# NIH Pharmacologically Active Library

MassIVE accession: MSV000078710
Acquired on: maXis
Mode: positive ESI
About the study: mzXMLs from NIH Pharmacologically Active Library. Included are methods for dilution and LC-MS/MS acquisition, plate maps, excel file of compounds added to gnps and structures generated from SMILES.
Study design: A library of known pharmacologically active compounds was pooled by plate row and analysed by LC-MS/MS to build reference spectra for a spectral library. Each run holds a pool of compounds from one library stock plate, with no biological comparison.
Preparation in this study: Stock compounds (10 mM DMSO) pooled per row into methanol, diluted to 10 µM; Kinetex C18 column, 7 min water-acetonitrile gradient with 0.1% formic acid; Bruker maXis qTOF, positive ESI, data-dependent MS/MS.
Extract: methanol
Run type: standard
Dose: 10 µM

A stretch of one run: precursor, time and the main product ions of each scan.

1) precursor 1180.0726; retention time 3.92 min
* 198.1287 28
* 207.7912 24
* 225.9897 22
* 258.9972 21
* 259.0566 100
* 260.0580 22
* 263.1779 25
* 304.1233 26
* 622.7721 21
* 767.0656 25
* 777.0477 22
* 943.9544 34
* 944.0018 32
* 986.9294 25

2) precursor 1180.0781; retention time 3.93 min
* 107.9700 19
* 137.0062 20
* 257.8167 17
* 259.0571 100
* 260.0623 40
* 261.0692 20
* 263.1264 19
* 650.6284 19
* 656.2299 21
* 776.2327 25
* 875.2225 18
* 885.5808 16
* 944.0145 54
* 967.2210 19

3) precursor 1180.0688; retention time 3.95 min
* 154.0880 29
* 160.1551 35
* 173.9193 28
* 194.8367 43
* 202.1778 35
* 259.0574 100
* 260.0554 33
* 295.0976 28
* 475.3781 31
* 680.1315 34
* 746.7950 32
* 835.7445 41
* 859.6826 30
* 943.9906 85

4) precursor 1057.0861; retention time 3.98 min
* 136.0768 52
* 143.8957 23
* 223.0999 23
* 303.1212 20
* 538.1644 22
* 542.3788 22
* 573.0691 31
* 632.8109 23
* 690.0347 27
* 717.7559 20
* 731.3905 20
* 943.9732 100
* 944.0173 38
* 993.6567 22

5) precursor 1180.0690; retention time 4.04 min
* 79.9931 13
* 123.1196 11
* 165.0327 9
* 208.9893 10
* 258.7729 10
* 259.0591 100
* 260.0594 20
* 261.0640 8
* 262.1102 11
* 414.1567 12
* 560.0270 11
* 885.9001 12
* 943.9885 41
* 944.9764 30

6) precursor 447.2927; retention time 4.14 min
* 165.0507 25
* 248.1147 36
* 276.1095 44
* 279.3335 26
* 283.9529 29
* 298.0247 22
* 298.1140 21
* 310.8943 33
* 315.1410 26
* 323.9069 28
* 341.2443 27
* 376.6604 23
* 410.8382 25
* 447.2886 100

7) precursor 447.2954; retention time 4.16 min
* 149.0308 20
* 198.9140 22
* 200.1454 19
* 202.1043 18
* 213.1446 21
* 222.9008 21
* 240.0552 23
* 272.8813 21
* 314.8725 22
* 326.8725 19
* 336.1127 24
* 341.2296 24
* 391.1747 22
* 447.2954 100

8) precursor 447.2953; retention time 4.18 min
* 98.9748 29
* 161.0202 27
* 174.1267 22
* 221.8382 24
* 255.1551 28
* 272.9832 25
* 279.0308 24
* 284.1407 22
* 317.9632 27
* 334.6766 24
* 360.8271 22
* 376.8845 27
* 431.8106 24
* 447.2912 100

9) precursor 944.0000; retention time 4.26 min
* 135.0031 47
* 244.2923 26
* 363.1908 28
* 474.8186 26
* 520.8031 27
* 635.7935 26
* 660.0084 37
* 724.4581 37
* 728.7072 33
* 734.0682 28
* 752.4680 23
* 784.9799 23
* 895.3450 24
* 944.0018 100

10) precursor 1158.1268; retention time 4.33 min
* 103.9748 37
* 156.0609 44
* 236.1395 36
* 237.1087 100
* 238.1066 54
* 239.1709 46
* 288.1606 38
* 308.2573 37
* 368.6726 40
* 491.3315 34
* 577.5229 41
* 826.4607 34
* 886.0605 35
* 943.9995 31

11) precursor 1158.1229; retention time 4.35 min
* 68.0356 17
* 100.0510 16
* 227.1824 15
* 233.1184 15
* 237.1113 100
* 241.1853 14
* 255.1203 30
* 288.1608 18
* 331.0854 15
* 547.3408 14
* 592.1310 18
* 791.6860 16
* 943.9699 20
* 944.0058 34

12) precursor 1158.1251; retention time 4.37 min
* 175.1157 19
* 179.9660 25
* 189.0163 19
* 202.0392 19
* 234.1040 19
* 236.0601 20
* 237.0519 20
* 237.1089 100
* 238.1079 20
* 239.0941 23
* 268.1479 21
* 741.1765 24
* 836.3375 31
* 944.0046 27

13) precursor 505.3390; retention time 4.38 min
* 157.0845 12
* 189.0409 14
* 196.1224 13
* 225.2873 18
* 241.9183 10
* 268.8686 13
* 323.6993 13
* 326.3797 14
* 341.2590 13
* 353.1110 10
* 401.1974 16
* 448.8583 15
* 497.2167 14
* 505.3351 100

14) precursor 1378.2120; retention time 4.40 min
* 423.0949 8
* 457.2026 19
* 473.2018 9
* 475.1825 9
* 475.2224 8
* 575.0858 9
* 618.7750 8
* 674.7383 9
* 943.9885 100
* 944.1106 12
* 944.9807 16
* 1033.4849 10
* 1128.9325 8
* 1319.4351 8

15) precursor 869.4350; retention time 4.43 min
* 171.0816 46
* 221.0980 50
* 223.1090 57
* 225.1275 67
* 237.1266 58
* 263.1412 100
* 275.1450 61
* 293.1526 71
* 303.1373 56
* 321.1473 94
* 322.1534 44
* 339.1579 90
* 397.1990 83
* 435.2219 54

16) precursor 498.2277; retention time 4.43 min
* 183.0278 28
* 185.0962 31
* 192.0917 34
* 213.9092 36
* 337.0471 37
* 346.1958 39
* 355.1255 30
* 455.5448 30
* 457.1477 31
* 457.1956 64
* 457.4031 29
* 458.1949 100
* 459.2154 30
* 475.2093 74

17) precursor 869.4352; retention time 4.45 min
* 171.0801 42
* 223.1087 100
* 225.1277 76
* 263.1397 40
* 275.1426 56
* 293.1512 38
* 303.1346 47
* 321.1446 85
* 339.1555 74
* 340.1570 45
* 397.2012 47
* 417.2096 82
* 435.2165 43
* 436.2242 34

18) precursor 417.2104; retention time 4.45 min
* 99.0659 64
* 105.0756 47
* 121.0605 65
* 121.0918 50
* 139.0123 50
* 171.0833 80
* 179.0912 53
* 185.0870 46
* 191.0861 100
* 195.1118 52
* 204.1124 60
* 205.0951 95
* 225.1295 59
* 237.1255 50

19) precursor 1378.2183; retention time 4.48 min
* 259.1317 7
* 282.1111 7
* 434.7934 7
* 457.2058 12
* 458.1942 10
* 476.2070 10
* 686.5411 7
* 687.9342 7
* 874.7923 7
* 939.5300 8
* 943.9935 100
* 944.9849 45
* 945.1204 10
* 948.3538 13

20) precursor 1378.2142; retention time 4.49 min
* 332.1797 18
* 457.2417 24
* 475.2304 19
* 671.9962 25
* 876.5828 17
* 878.0743 27
* 902.4813 17
* 919.3911 23
* 943.8787 22
* 943.9816 100
* 944.3863 17
* 944.9850 30
* 945.9884 20
* 1013.0739 19

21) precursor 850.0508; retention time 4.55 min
* 267.0182 28
* 299.9313 33
* 372.9961 31
* 462.9585 31
* 488.8599 40
* 519.9587 30
* 652.5034 31
* 655.9803 31
* 676.7725 28
* 692.0964 28
* 695.9449 29
* 808.0065 100
* 808.9943 40
* 816.3987 29

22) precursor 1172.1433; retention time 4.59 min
* 100.0648 12
* 129.9906 10
* 251.1230 100
* 252.1258 22
* 400.7785 11
* 491.1592 11
* 646.7247 12
* 677.9165 14
* 717.2488 11
* 796.6938 11
* 849.4188 15
* 910.3727 14
* 943.9938 20
* 944.9808 11

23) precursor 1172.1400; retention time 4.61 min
* 250.1725 10
* 251.1243 100
* 251.1669 8
* 251.8411 8
* 252.1322 28
* 454.2041 14
* 619.7712 12
* 726.9890 8
* 746.6920 11
* 812.8199 11
* 845.6591 9
* 943.9921 12
* 945.0232 16
* 971.8755 8

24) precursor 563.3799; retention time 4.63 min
* 169.0017 7
* 239.1680 7
* 271.8959 7
* 281.0861 9
* 337.2377 7
* 411.0966 9
* 424.8126 7
* 429.2504 7
* 446.2899 9
* 457.0634 9
* 480.7309 9
* 515.7014 8
* 540.3738 9
* 563.3748 100

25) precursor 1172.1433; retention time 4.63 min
* 61.9448 16
* 122.9917 12
* 140.8985 12
* 175.9648 12
* 219.1578 11
* 219.7563 11
* 250.1658 13
* 250.1862 11
* 251.1243 100
* 257.1366 12
* 640.9078 14
* 680.1371 13
* 943.9763 27
* 994.4730 12

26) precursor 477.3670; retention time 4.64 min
* 85.9663 8
* 99.0363 8
* 115.0883 6
* 224.9082 7
* 241.8565 6
* 250.1763 100
* 251.1289 16
* 251.1775 18
* 252.1913 11
* 258.8885 6
* 266.1415 6
* 285.0340 6
* 364.0063 6
* 475.2903 6

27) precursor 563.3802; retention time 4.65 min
* 190.1234 3
* 208.8083 3
* 216.9154 3
* 230.9507 3
* 270.1593 4
* 316.8074 3
* 335.8611 3
* 387.9889 3
* 399.3737 3
* 406.0638 3
* 412.1586 3
* 429.2957 3
* 503.1772 3
* 563.3768 100

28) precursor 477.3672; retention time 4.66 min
* 130.9956 10
* 132.0799 12
* 197.1635 11
* 211.2601 13
* 250.1767 100
* 251.1772 30
* 252.1913 9
* 255.8647 8
* 291.0533 9
* 316.1984 10
* 389.8258 11
* 390.9977 9
* 444.2614 9
* 457.3144 12

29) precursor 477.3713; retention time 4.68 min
* 122.9387 14
* 127.9475 8
* 141.0663 15
* 173.0386 12
* 250.0027 10
* 250.1773 100
* 250.9760 9
* 251.1818 36
* 252.1851 22
* 267.1256 9
* 309.1634 10
* 394.1646 12
* 475.2701 9
* 475.3111 9

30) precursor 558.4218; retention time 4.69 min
* 95.0078 100
* 99.0799 68
* 189.0711 76
* 193.0325 69
* 240.2343 78
* 253.9011 69
* 277.1161 63
* 324.2261 75
* 333.2075 73
* 339.1741 66
* 378.0023 71
* 423.0220 68
* 515.3129 66
* 531.6880 76
